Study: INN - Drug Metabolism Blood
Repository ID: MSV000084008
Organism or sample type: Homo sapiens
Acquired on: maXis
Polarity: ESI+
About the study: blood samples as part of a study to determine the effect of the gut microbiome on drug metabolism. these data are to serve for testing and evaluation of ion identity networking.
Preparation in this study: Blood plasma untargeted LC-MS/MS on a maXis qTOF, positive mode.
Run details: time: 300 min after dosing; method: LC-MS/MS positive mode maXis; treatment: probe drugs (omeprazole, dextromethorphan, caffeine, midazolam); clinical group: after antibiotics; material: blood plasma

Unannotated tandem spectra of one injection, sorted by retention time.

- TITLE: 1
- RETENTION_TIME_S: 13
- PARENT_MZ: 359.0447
"m/e","intensity"
"96.9196","57"
"104.9942","14"
"134.0187","13"
"178.0097","20"
"178.0713","20"
"180.8941","14"
"199.9928","50"
"200.9961","22"
"203.0483","11"
"204.0234","44"
"218.0643","35"
"220.9396","22"
"226.0045","20"
"234.8835","11"
"237.0275","13"
"244.9743","14"
"250.9426","12"
"255.0379","36"
"269.0503","176"
"270.0548","13"
"287.0587","32"
"288.9188","27"
"295.8148","12"
"301.0365","30"
"313.0338","12"
"315.0511","11"
"323.0275","18"
"359.0435","1000"

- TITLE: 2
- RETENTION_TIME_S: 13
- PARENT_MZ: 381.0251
"m/e","intensity"
"80.9483","110"
"82.9440","33"
"106.9502","33"
"114.8973","32"
"116.8786","31"
"134.0184","31"
"164.9333","50"
"191.0498","43"
"196.8674","35"
"198.8660","41"
"200.8647","34"
"203.0538","491"
"204.0570","46"
"206.8936","65"
"207.0487","40"
"216.8888","36"
"248.8873","39"
"256.8332","35"
"260.9343","40"
"271.0202","34"
"271.9628","34"
"274.9166","36"
"311.0119","39"
"314.8172","36"
"323.0237","44"
"335.0150","106"
"337.0370","101"
"381.0259","1000"

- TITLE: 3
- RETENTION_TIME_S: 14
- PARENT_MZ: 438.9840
"m/e","intensity"
"80.9455","67"
"132.9895","29"
"191.0371","22"
"194.0060","28"
"196.8638","53"
"198.8614","30"
"199.9903","24"
"207.0115","28"
"207.0573","25"
"208.8949","31"
"241.2493","23"
"246.7965","23"
"254.8185","28"
"255.0288","46"
"256.8251","66"
"256.9650","28"
"258.9826","26"
"260.8146","45"
"261.0149","28"
"322.8107","21"
"337.0361","31"
"377.0776","26"
"381.0191","126"
"396.9918","112"
"399.0121","40"
"403.0098","1000"
"403.2350","25"
"404.0090","152"

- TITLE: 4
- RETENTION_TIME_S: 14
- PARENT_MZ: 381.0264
"m/e","intensity"
"80.9498","90"
"112.8951","46"
"132.9852","27"
"138.9054","44"
"164.9317","44"
"191.0437","63"
"198.8464","29"
"199.9920","71"
"201.0042","30"
"203.0529","1000"
"204.0217","28"
"204.0545","40"
"206.8982","43"
"208.8941","42"
"216.9517","27"
"218.8925","39"
"254.8204","43"
"255.0348","53"
"261.9886","34"
"262.0766","38"
"282.9941","32"
"310.0051","28"
"323.0218","139"
"334.7851","33"
"337.0423","79"
"340.9966","30"
"379.0282","29"
"381.0261","569"

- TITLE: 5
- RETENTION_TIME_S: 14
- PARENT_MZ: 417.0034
"m/e","intensity"
"199.9900","60"
"255.0343","74"
"337.0362","75"
"359.0440","104"
"381.0255","1000"
"382.0298","105"

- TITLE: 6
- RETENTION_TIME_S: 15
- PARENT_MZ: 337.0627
"m/e","intensity"
"132.0035","25"
"138.0514","17"
"159.0596","7"
"159.9720","7"
"160.0331","19"
"164.0290","9"
"175.0463","17"
"178.0079","21"
"182.0500","9"
"189.0476","7"
"203.0409","8"
"203.0763","55"
"204.0251","138"
"208.8918","17"
"217.0546","20"
"221.0552","19"
"221.0865","15"
"222.8934","9"
"233.0510","38"
"235.0676","29"
"247.0651","29"
"261.0502","10"
"278.0471","11"
"279.0563","129"
"283.0745","11"
"293.0754","20"
"294.0765","11"
"337.0624","1000"

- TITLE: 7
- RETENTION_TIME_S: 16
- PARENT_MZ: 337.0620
"m/e","intensity"
"132.0038","28"
"135.0027","6"
"138.0524","8"
"146.0191","31"
"158.9975","6"
"160.0357","12"
"175.0469","27"
"178.0115","13"
"179.0125","7"
"182.0446","7"
"189.0608","14"
"203.0767","58"
"204.0258","131"
"204.0724","6"
"205.0285","15"
"217.0582","20"
"219.0246","5"
"221.0877","18"
"222.0394","8"
"233.0522","39"
"235.0679","18"
"247.0664","18"
"248.0649","10"
"261.0497","17"
"279.0578","95"
"280.0620","6"
"293.0788","15"
"337.0632","1000"

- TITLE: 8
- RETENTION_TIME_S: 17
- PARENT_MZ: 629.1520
"m/e","intensity"
"204.0243","22"
"279.0561","23"
"315.0816","132"
"316.0825","25"
"337.0632","1000"
"338.0650","129"
"629.1480","83"

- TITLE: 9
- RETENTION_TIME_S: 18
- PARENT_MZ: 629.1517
"m/e","intensity"
"279.0569","22"
"315.0819","119"
"337.0625","1000"
"338.0651","129"
"629.1509","77"

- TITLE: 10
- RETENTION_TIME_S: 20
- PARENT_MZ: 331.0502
"m/e","intensity"
"150.0577","38"
"151.9964","38"
"160.0634","42"
"169.0334","35"
"173.0296","36"
"173.1311","37"
"187.0772","42"
"190.0418","42"
"199.0033","45"
"199.0759","45"
"203.0543","94"
"204.0815","37"
"207.0432","58"
"212.0806","35"
"225.0018","42"
"225.0505","95"
"227.0428","56"
"235.0231","38"
"243.0745","102"
"246.1591","43"
"287.0571","148"
"289.0378","38"
"299.9408","53"
"300.0276","38"
"305.0646","141"
"311.8678","41"
"329.0969","106"
"331.0539","1000"

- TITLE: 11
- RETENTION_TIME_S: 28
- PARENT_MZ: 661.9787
"m/e","intensity"
"149.0139","72"
"172.0161","109"
"182.0404","63"
"203.0472","112"
"234.9779","75"
"265.0520","84"
"303.0758","86"
"310.7567","89"
"315.0212","69"
"315.0789","257"
"316.0878","89"
"337.0653","72"
"351.7891","84"
"366.9977","72"
"375.0053","101"
"382.0468","161"
"459.0889","89"
"473.0091","92"
"479.9446","81"
"480.0053","81"
"554.7270","69"
"560.0159","75"
"613.0355","58"
"621.9207","58"
"622.0173","173"
"658.6749","75"
"658.8990","69"
"659.9886","1000"

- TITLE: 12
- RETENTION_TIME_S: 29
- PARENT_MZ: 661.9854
"m/e","intensity"
"176.0639","107"
"203.0573","142"
"276.0151","74"
"283.0104","57"
"315.0917","98"
"316.0775","79"
"368.9910","74"
"375.0164","74"
"392.9924","49"
"418.9065","66"
"476.9336","44"
"478.9984","79"
"481.0507","79"
"489.0243","71"
"490.5693","52"
"528.0370","63"
"560.9093","74"
"572.0611","76"
"602.0203","79"
"619.0269","93"
"622.0290","199"
"631.0407","49"
"640.9429","96"
"658.8293","55"
"659.9908","1000"

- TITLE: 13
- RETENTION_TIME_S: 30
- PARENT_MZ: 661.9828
"m/e","intensity"
"96.9206","110"
"198.8685","76"
"203.0569","83"
"260.8500","62"
"315.0797","176"
"331.0237","117"
"369.0063","83"
"381.0149","152"
"385.9639","83"
"410.9563","152"
"479.9801","124"
"483.0454","76"
"483.9505","110"
"486.0659","93"
"542.9665","55"
"559.9675","76"
"569.0201","152"
"619.5709","83"
"621.9680","131"
"622.0511","297"
"622.9407","86"
"659.8817","90"
"659.9784","1000"

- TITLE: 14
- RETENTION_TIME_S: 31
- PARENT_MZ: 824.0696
"m/e","intensity"
"134.9988","114"
"203.0563","303"
"315.0699","76"
"340.7144","65"
"454.9565","79"
"487.2275","54"
"536.8770","60"
"543.9677","51"
"624.9583","76"
"640.8762","100"
"642.5995","95"
"643.9467","49"
"644.0104","1000"
"644.8932","70"
"645.0284","163"
"645.0965","87"
"646.0045","111"
"654.8492","103"
"675.1740","100"
"696.4448","73"
"710.8784","76"
"728.0264","73"
"733.8225","65"
"757.0269","51"
"786.9552","65"
"787.6940","76"
"801.9618","51"
"822.2122","70"

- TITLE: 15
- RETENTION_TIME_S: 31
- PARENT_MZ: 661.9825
"m/e","intensity"
"114.8940","87"
"203.0524","66"
"204.0642","117"
"315.0585","77"
"315.0866","166"
"346.8613","37"
"368.9918","68"
"370.0062","47"
"375.0036","122"
"444.9196","56"
"448.9071","61"
"503.0254","59"
"514.7783","89"
"516.6702","44"
"544.8701","56"
"568.0325","75"
"585.0599","66"
"604.0429","52"
"622.0282","293"
"622.1207","40"
"659.9305","91"
"659.9909","1000"
"661.9802","131"

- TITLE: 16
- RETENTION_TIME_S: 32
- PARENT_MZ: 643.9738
"m/e","intensity"
"312.0043","577"
"315.0746","901"
"317.0835","437"
"353.0235","1000"
"371.0498","408"
"375.0142","310"
"412.9709","310"
"456.8476","366"
"460.7880","394"
"466.0640","253"
"517.9871","366"
"538.4068","282"
"547.1277","239"
"619.9532","620"
"620.2744","690"

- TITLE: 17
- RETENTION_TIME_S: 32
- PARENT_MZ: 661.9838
"m/e","intensity"
"80.9464","111"
"167.9619","68"
"219.0311","111"
"258.0785","91"
"270.9565","74"
"302.0171","57"
"315.0755","94"
"316.0898","77"
"338.0688","91"
"369.0039","111"
"402.3846","105"
"424.9713","105"
"441.9514","66"
"442.5125","57"
"479.0002","100"
"494.1324","60"
"536.8169","68"
"557.7852","88"
"581.2388","91"
"605.0358","68"
"616.7668","66"
"622.0284","66"
"656.9606","60"
"658.2385","66"
"659.9186","148"
"659.9838","1000"
"660.0880","85"
"661.9844","68"

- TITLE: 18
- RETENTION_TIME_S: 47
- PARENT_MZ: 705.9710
"m/e","intensity"
"83.0209","60"
"84.0779","73"
"288.9858","47"
"290.9852","78"
"293.1023","41"
"411.7663","58"
"419.6907","67"
"462.8221","30"
"480.8578","37"
"491.8673","36"
"514.0533","41"
"561.7460","30"
"568.9720","45"
"601.7926","50"
"602.0092","34"
"613.6074","54"
"619.9252","56"
"643.7650","34"
"643.9023","58"
"644.0068","1000"
"644.9233","47"
"645.0105","219"
"646.0081","122"
"650.1540","36"
"705.9758","234"

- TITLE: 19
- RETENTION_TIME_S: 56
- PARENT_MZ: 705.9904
"m/e","intensity"
"84.9116","30"
"393.9345","36"
"477.9901","34"
"484.9054","25"
"532.8886","34"
"544.7845","42"
"548.8987","31"
"558.7651","25"
"560.7827","37"
"566.9758","25"
"574.8713","26"
"584.9006","22"
"588.7526","25"
"602.6941","26"
"623.0731","54"
"636.1664","22"
"638.8353","21"
"643.8469","27"
"644.0131","1000"
"645.0029","109"
"646.0164","81"
"646.1047","45"
"646.5269","27"
"656.6921","22"
"686.9470","27"
"704.2286","33"

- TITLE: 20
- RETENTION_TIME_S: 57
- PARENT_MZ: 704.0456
"m/e","intensity"
"84.0793","24"
"149.0227","49"
"338.9958","27"
"396.7967","23"
"554.8104","23"
"565.0448","22"
"567.7705","30"
"644.0104","1000"
"645.0047","129"
"645.9715","24"
"646.0106","34"
"649.8903","21"
"685.8474","28"
"685.9714","22"

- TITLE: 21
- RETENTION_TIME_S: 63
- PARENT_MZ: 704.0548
"m/e","intensity"
"83.0217","58"
"84.0737","51"
"381.6755","30"
"482.8666","47"
"485.1395","60"
"489.0466","30"
"507.9883","46"
"556.9120","31"
"582.8765","34"
"643.8822","26"
"644.0115","1000"
"645.0105","171"
"646.0365","31"
"646.9086","23"
"653.7762","28"
"685.9852","44"
"688.2068","30"

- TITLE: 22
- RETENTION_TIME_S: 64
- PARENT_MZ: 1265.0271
"m/e","intensity"
"242.9298","56"
"544.9440","82"
"608.8002","100"
"644.0103","1000"
"645.0135","223"
"756.4233","95"
"799.3462","61"
"873.1870","56"
"884.2795","59"
"887.7816","102"
"1122.7549","118"

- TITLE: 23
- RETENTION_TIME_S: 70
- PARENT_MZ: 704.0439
"m/e","intensity"
"84.9103","24"
"135.0022","37"
"234.9329","37"
"304.8965","37"
"452.9566","25"
"455.9847","31"
"465.0821","33"
"481.0024","23"
"521.9952","33"
"582.5934","38"
"595.8562","26"
"602.0168","50"
"606.4153","44"
"612.8676","31"
"643.9147","57"
"644.0136","1000"
"644.1133","33"
"645.0157","153"
"646.0101","67"
"647.8733","26"

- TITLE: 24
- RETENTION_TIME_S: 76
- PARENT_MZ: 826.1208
"m/e","intensity"
"188.0726","248"
"188.9269","172"
"203.0608","113"
"205.1027","305"
"206.0977","93"
"210.0783","86"
"226.9451","86"
"249.0644","93"
"300.9307","79"
"479.1742","89"
"622.0314","1000"
"623.0345","331"
"623.4682","106"
"644.0100","596"
"644.9566","53"
"645.0098","119"
"678.7949","93"
"702.8215","89"
"783.9142","60"

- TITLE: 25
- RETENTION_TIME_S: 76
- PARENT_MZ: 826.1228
"m/e","intensity"
"146.0618","49"
"187.9416","37"
"188.0710","307"
"203.0524","24"
"205.0986","131"
"206.1151","53"
"209.0833","30"
"290.0086","35"
"311.0033","29"
"370.9765","44"
"393.9708","26"
"475.9931","34"
"506.6787","30"
"524.9794","27"
"540.0204","56"
"565.8150","57"
"621.9000","43"
"621.9636","27"
"622.0288","1000"
"622.9897","31"
"623.0363","131"
"644.0179","96"
"704.8943","44"
"704.9499","36"
"719.9789","25"
"757.8940","30"
"761.7455","27"
"821.1871","39"

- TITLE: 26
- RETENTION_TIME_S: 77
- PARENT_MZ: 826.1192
"m/e","intensity"
"140.0719","36"
"143.0714","60"
"146.0558","39"
"175.0362","27"
"188.0699","184"
"189.0714","79"
"205.0981","251"
"212.9173","39"
"242.9243","35"
"250.0580","33"
"352.8806","43"
"423.0085","29"
"454.9131","27"
"477.9837","27"
"496.2820","40"
"539.9748","22"
"541.0188","22"
"542.0107","28"
"586.7018","21"
"590.7991","23"
"622.0298","1000"
"622.2267","21"
"623.0280","112"
"644.0136","191"
"778.0278","32"
"826.1071","26"

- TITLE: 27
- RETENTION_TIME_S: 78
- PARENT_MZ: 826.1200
"m/e","intensity"
"188.0708","274"
"189.0749","113"
"203.0491","33"
"205.0993","288"
"206.0993","27"
"207.0980","37"
"228.9114","24"
"349.9645","25"
"360.9639","29"
"376.9258","28"
"407.8132","27"
"440.5007","27"
"456.9922","29"
"485.0988","27"
"606.0050","31"
"620.1949","29"
"622.0272","1000"
"623.0279","129"
"624.5647","27"
"644.0033","96"
"645.9094","25"
"673.0148","34"
"678.9229","27"
"697.9650","26"
"719.1213","28"
"741.0000","27"
"753.1746","29"
"756.5126","32"

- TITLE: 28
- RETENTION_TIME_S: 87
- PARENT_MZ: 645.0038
"m/e","intensity"
"135.0042","468"
"249.0660","660"
"267.9751","681"
"375.0017","723"
"382.8625","723"
"423.0358","809"
"425.8452","638"
"448.9113","489"
"467.0743","617"
"491.9831","489"
"499.1152","745"
"530.9589","340"
"538.8459","1000"
"558.0822","745"
"567.9667","851"
"575.0817","638"
"580.0999","511"
"602.9891","596"
"636.2770","340"
"639.9035","340"

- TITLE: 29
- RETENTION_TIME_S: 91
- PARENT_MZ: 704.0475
"m/e","intensity"
"288.2233","31"
"325.0121","47"
"376.9643","37"
"480.0030","23"
"502.9360","24"
"510.8779","23"
"521.5859","34"
"566.8105","24"
"582.8783","58"
"609.0679","43"
"643.8501","43"
"644.0108","1000"
"645.0053","147"
"646.0606","34"
"659.9725","23"
"661.5921","23"
"685.9858","34"
"694.8419","24"

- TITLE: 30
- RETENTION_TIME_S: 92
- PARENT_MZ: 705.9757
"m/e","intensity"
"84.9097","22"
"156.1418","84"
"315.3023","23"
"412.9669","26"
"524.7265","23"
"582.8049","29"
"643.8386","28"
"644.0119","1000"
"645.0146","117"
"645.0767","23"
"658.9707","21"
"705.9688","103"

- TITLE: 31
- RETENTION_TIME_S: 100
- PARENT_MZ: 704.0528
"m/e","intensity"
"84.0766","34"
"202.9946","46"
"352.8893","32"
"434.1185","28"
"482.4074","37"
"529.7496","24"
"596.8931","28"
"622.0310","25"
"632.7822","41"
"643.5996","38"
"644.0129","1000"
"645.0103","225"
"680.8163","26"
"685.0372","23"
"698.8818","24"

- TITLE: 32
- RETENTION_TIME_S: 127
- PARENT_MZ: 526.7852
"m/e","intensity"
"81.9762","61"
"152.0871","92"
"166.0598","53"
"179.0922","56"
"183.1101","59"
"186.1335","54"
"197.1069","137"
"225.1013","419"
"226.1009","63"
"272.1336","101"
"278.1216","74"
"296.1430","153"
"313.1902","79"
"346.9686","69"
"375.1796","76"
"386.1799","112"
"397.1431","66"
"403.1985","56"
"409.2252","69"
"441.2122","78"
"444.9407","76"
"465.7808","56"
"483.2587","111"
"483.7800","73"
"501.5800","54"
"506.1518","83"
"516.2899","114"
"526.7810","1000"

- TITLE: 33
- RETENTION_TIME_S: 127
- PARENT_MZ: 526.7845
"m/e","intensity"
"129.0660","56"
"152.0829","67"
"164.0850","47"
"166.0632","47"
"167.0919","45"
"185.1267","53"
"196.1451","50"
"197.1077","105"
"198.1039","56"
"208.0720","45"
"210.9618","50"
"225.0997","454"
"226.0981","146"
"237.1026","61"
"268.1418","52"
"296.1069","44"
"313.1880","47"
"333.0923","49"
"353.1304","55"
"386.1816","67"
"426.2450","45"
"428.8229","52"
"447.1950","50"
"451.6968","81"
"458.8468","74"
"459.0267","58"
"518.2700","45"
"526.7829","1000"

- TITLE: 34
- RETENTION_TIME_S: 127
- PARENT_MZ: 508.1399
"m/e","intensity"
"135.0564","62"
"151.1021","167"
"168.1001","215"
"169.1006","82"
"177.0741","88"
"180.0477","76"
"181.0558","155"
"198.0590","1000"
"263.1346","68"
"332.1066","51"
"344.1457","116"
"402.8666","124"
"404.9820","62"
"412.2286","59"
"416.0449","85"
"421.1526","79"
"447.3803","90"
"466.2539","93"

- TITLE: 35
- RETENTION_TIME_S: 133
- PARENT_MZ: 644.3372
"m/e","intensity"
"84.0781","142"
"119.0793","386"
"175.1229","130"
"177.0523","189"
"195.0784","150"
"197.0754","134"
"200.1390","217"
"230.1141","1000"
"231.1144","209"
"250.1247","197"
"256.1635","138"
"265.1323","213"
"271.1880","161"
"274.0925","134"
"301.1791","161"
"315.1667","240"
"329.1726","165"
"417.2577","264"
"423.0739","173"
"443.2259","138"
"521.2847","169"
"529.7868","138"
"576.8799","193"
"590.1482","134"
"617.3311","161"
"618.3024","197"
"636.3175","150"
"644.3359","658"

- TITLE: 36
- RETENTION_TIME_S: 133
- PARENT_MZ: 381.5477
"m/e","intensity"
"86.0943","1000"
"102.0200","57"
"112.0863","59"
"157.1313","230"
"158.0907","73"
"175.1207","302"
"185.1290","390"
"186.1340","67"
"198.1029","62"
"230.1389","78"
"245.0859","67"
"254.1377","60"
"272.1795","55"
"277.0837","60"
"288.0557","67"
"288.2035","57"
"313.1817","71"
"316.1092","113"
"317.1156","94"
"320.6748","67"
"329.2082","60"
"343.8571","71"
"349.2117","94"
"354.1271","60"
"357.7217","819"
"357.7762","59"
"358.2306","181"
"379.2157","80"

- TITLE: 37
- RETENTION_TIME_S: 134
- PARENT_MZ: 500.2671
"m/e","intensity"
"88.0374","148"
"130.1088","68"
"172.0732","66"
"175.1182","194"
"205.0974","85"
"261.1397","87"
"272.1334","88"
"290.1630","83"
"314.6843","68"
"322.1671","66"
"322.6713","109"
"327.6666","70"
"336.1622","109"
"336.6691","119"
"357.6838","111"
"371.6834","228"
"372.1624","71"
"372.1924","105"
"390.2043","83"
"403.2039","77"
"428.2367","117"
"428.7290","116"
"442.5292","75"
"465.9116","75"
"483.2721","70"
"494.5940","121"
"495.6024","68"
"500.2715","1000"

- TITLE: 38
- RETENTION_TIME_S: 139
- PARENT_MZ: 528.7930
"m/e","intensity"
"120.0817","134"
"181.0152","49"
"185.0898","140"
"187.1460","96"
"194.9162","76"
"215.1449","102"
"228.0808","64"
"229.1594","87"
"232.1435","140"
"251.1712","96"
"265.0254","55"
"280.3077","52"
"282.9252","90"
"300.0626","64"
"328.2030","108"
"349.1761","61"
"355.6993","154"
"364.2173","267"
"364.7166","244"
"365.2170","154"
"386.9938","84"
"410.1924","76"
"412.9746","119"
"422.2125","87"
"472.9949","76"
"478.9916","64"
"521.2726","96"
"528.7952","1000"

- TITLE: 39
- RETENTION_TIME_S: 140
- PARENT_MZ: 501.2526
"m/e","intensity"
"104.0530","1000"
"105.0594","168"
"110.0726","177"
"122.0278","142"
"170.0611","174"
"175.1221","171"
"188.0774","226"
"197.1283","125"
"198.0635","209"
"212.1077","130"
"215.1364","159"
"233.0951","606"
"237.1349","142"
"261.0897","562"
"276.1599","148"
"344.7000","136"
"385.2255","142"
"389.2494","119"
"403.2167","122"
"407.2305","186"
"407.7346","122"
"408.2558","119"
"427.2398","128"
"483.2726","122"
"485.9195","133"
"494.2547","119"
"496.2497","145"
"501.2497","672"

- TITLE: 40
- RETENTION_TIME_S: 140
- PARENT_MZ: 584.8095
"m/e","intensity"
"141.1067","98"
"155.0790","106"
"158.0875","101"
"169.0519","93"
"169.0987","343"
"193.0663","87"
"204.1028","87"
"232.9781","114"
"286.9530","87"
"308.9095","93"
"317.1396","95"
"362.9653","112"
"370.6990","281"
"404.2213","90"
"415.0129","106"
"452.2381","286"
"452.7399","90"
"453.2469","104"
"464.2056","106"
"479.0464","114"
"479.2556","90"
"500.7645","1000"
"501.2674","714"
"501.7869","120"
"552.9621","120"
"553.9783","98"
"558.0111","101"
"584.8071","292"

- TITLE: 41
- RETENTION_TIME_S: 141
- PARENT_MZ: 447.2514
"m/e","intensity"
"129.1031","467"
"159.0924","248"
"181.0617","344"
"199.0717","271"
"216.1004","778"
"227.0982","176"
"239.1555","397"
"240.1347","278"
"257.1593","328"
"311.1926","261"
"311.6937","149"
"320.2022","334"
"324.1552","162"
"328.6738","1000"
"329.1740","460"
"329.2119","473"
"329.7220","185"
"333.1943","414"
"334.1933","344"
"334.6948","248"
"335.0941","162"
"342.7030","156"
"371.2503","159"
"377.2435","176"
"391.2264","146"
"441.3258","169"
"442.7572","354"
"447.2508","318"

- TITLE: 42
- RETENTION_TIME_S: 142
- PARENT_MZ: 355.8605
"m/e","intensity"
"105.0688","52"
"110.0719","134"
"115.0886","48"
"120.0804","448"
"136.0585","39"
"158.0942","61"
"175.1252","60"
"207.0522","45"
"212.1145","39"
"226.1519","51"
"244.1552","159"
"244.9797","48"
"252.9887","51"
"257.1320","53"
"262.1499","71"
"262.9935","65"
"267.1536","56"
"276.1427","61"
"283.0055","46"
"283.9380","42"
"285.1393","41"
"294.9832","59"
"295.1455","74"
"304.0247","106"
"306.0236","42"
"317.7027","65"
"341.1778","42"
"355.8639","1000"

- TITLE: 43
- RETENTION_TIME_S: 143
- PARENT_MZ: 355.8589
"m/e","intensity"
"92.8615","45"
"110.0707","129"
"115.0768","52"
"120.0794","390"
"121.0887","48"
"126.1237","56"
"129.0995","135"
"149.0152","55"
"165.0758","52"
"175.1174","103"
"217.1354","56"
"220.9329","58"
"244.1560","126"
"257.1443","113"
"258.1442","50"
"262.1476","127"
"285.1366","182"
"286.0087","118"
"286.1450","85"
"296.0475","47"
"303.1272","60"
"317.6866","55"
"318.6935","55"
"330.9853","89"
"335.0241","48"
"353.9698","47"
"354.1773","63"
"355.8599","1000"

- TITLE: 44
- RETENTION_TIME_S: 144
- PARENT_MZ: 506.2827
"m/e","intensity"
"102.0543","228"
"112.0909","123"
"117.0593","171"
"129.1014","132"
"131.0833","189"
"150.0726","158"
"166.0905","171"
"176.1289","197"
"217.0819","193"
"280.1788","158"
"288.2070","224"
"294.9932","154"
"327.1227","123"
"344.9980","123"
"360.2210","171"
"404.9304","136"
"414.6702","219"
"414.9160","136"
"416.9013","158"
"424.0490","184"
"459.2455","425"
"462.2789","136"
"471.0200","145"
"473.7799","145"
"482.2571","246"
"489.3241","171"
"501.7697","215"
"506.2829","1000"

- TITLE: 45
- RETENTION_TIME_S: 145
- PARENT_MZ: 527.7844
"m/e","intensity"
"130.0952","463"
"136.0752","448"
"156.0778","478"
"157.0583","567"
"157.1017","537"
"186.1257","791"
"230.0775","866"
"240.1302","492"
"279.0641","463"
"299.1448","552"
"337.6741","507"
"348.0722","567"
"359.1221","478"
"395.2240","507"
"402.8858","567"
"434.9066","522"
"440.2379","478"
"451.8477","1000"
"452.2268","731"
"464.9896","776"
"466.8886","492"
"467.2589","567"
"470.7564","627"
"482.9169","478"
"495.7372","642"
"509.2686","597"
"518.7727","970"
"521.8935","687"

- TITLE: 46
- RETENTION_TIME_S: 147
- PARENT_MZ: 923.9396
"m/e","intensity"
"80.9475","99"
"378.7871","106"
"401.1528","106"
"414.1091","102"
"503.5889","99"
"527.2505","106"
"608.3409","102"
"689.2422","124"
"716.0261","109"
"728.8309","121"
"757.1072","109"
"760.8496","134"
"772.4163","112"
"798.1922","143"
"806.8102","99"
"829.8906","202"
"830.8892","118"
"842.6666","118"
"866.6505","99"
"889.0347","118"
"915.4880","143"
"915.6699","124"
"915.8565","146"
"917.2438","171"
"919.7925","102"
"920.6426","286"
"920.9645","109"
"923.9354","1000"

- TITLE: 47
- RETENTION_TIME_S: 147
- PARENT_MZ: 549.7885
"m/e","intensity"
"110.0712","163"
"111.0734","19"
"138.0674","27"
"156.1159","11"
"159.0912","46"
"165.0799","17"
"169.0757","26"
"170.0589","18"
"175.1184","30"
"195.0921","12"
"199.1841","12"
"201.1257","11"
"216.1043","11"
"246.1120","16"
"271.1784","30"
"288.1321","20"
"288.2137","19"
"289.1277","11"
"296.1498","133"
"297.1534","25"
"306.1180","13"
"316.1266","16"
"324.1452","105"
"325.1540","25"
"342.2138","12"
"357.1442","16"
"435.1747","11"
"549.7881","1000"

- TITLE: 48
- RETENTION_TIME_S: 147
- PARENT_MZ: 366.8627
"m/e","intensity"
"86.0953","369"
"110.0711","268"
"130.0642","131"
"156.1125","126"
"158.0943","187"
"159.0873","170"
"170.0607","99"
"173.1293","347"
"175.1207","492"
"190.0975","188"
"199.1837","70"
"201.1223","129"
"201.1462","103"
"213.1024","125"
"214.0859","93"
"227.1756","123"
"271.1832","215"
"288.2058","1000"
"289.2066","135"
"296.1510","477"
"297.1526","81"
"299.1095","78"
"306.1228","362"
"307.1251","78"
"324.1449","441"
"325.1505","96"
"360.8624","291"
"361.1930","182"

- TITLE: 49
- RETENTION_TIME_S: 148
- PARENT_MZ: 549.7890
"m/e","intensity"
"93.0437","16"
"110.0700","204"
"116.0675","16"
"138.0683","40"
"159.0922","57"
"160.0966","21"
"165.0796","16"
"170.0602","21"
"170.0981","15"
"173.1287","15"
"175.1211","41"
"251.1341","16"
"271.0364","18"
"279.1217","18"
"280.1316","15"
"288.1359","20"
"296.1534","92"
"297.1511","19"
"306.1194","46"
"316.1296","18"
"324.1475","138"
"325.1474","24"
"435.1761","21"
"456.1879","20"
"472.7457","19"
"488.3221","15"
"541.2789","17"
"549.7883","1000"

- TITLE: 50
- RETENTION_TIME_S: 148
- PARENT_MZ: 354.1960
"m/e","intensity"
"112.0863","34"
"120.0808","1000"
"121.0854","55"
"157.1081","54"
"158.0943","64"
"167.1191","30"
"175.1194","343"
"176.1132","33"
"185.1008","35"
"195.1109","57"
"209.1419","25"
"210.1256","241"
"217.1342","95"
"235.1075","43"
"237.1374","72"
"245.1280","29"
"252.1352","26"
"254.1636","246"
"264.1593","52"
"278.1565","24"
"304.1731","28"
"305.1682","27"
"321.6742","157"
"322.1858","177"
"323.1901","45"
"348.1930","117"
"349.1982","23"
"351.2151","59"

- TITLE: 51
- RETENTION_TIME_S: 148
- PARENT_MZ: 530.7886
"m/e","intensity"
"86.0965","46"
"112.0848","25"
"116.0684","15"
"121.0827","14"
"157.1071","66"
"157.1326","53"
"158.1077","15"
"175.0935","16"
"175.1203","61"
"185.1276","20"
"192.1158","12"
"286.1795","15"
"302.1546","12"
"399.2100","12"
"402.2089","17"
"403.2135","15"
"408.2314","16"
"486.2370","15"
"500.2188","14"
"501.2611","17"
"506.2824","15"
"514.2473","24"
"521.7782","16"
"522.2750","27"
"522.7744","41"
"523.2620","13"
"528.0053","16"
"530.7873","1000"
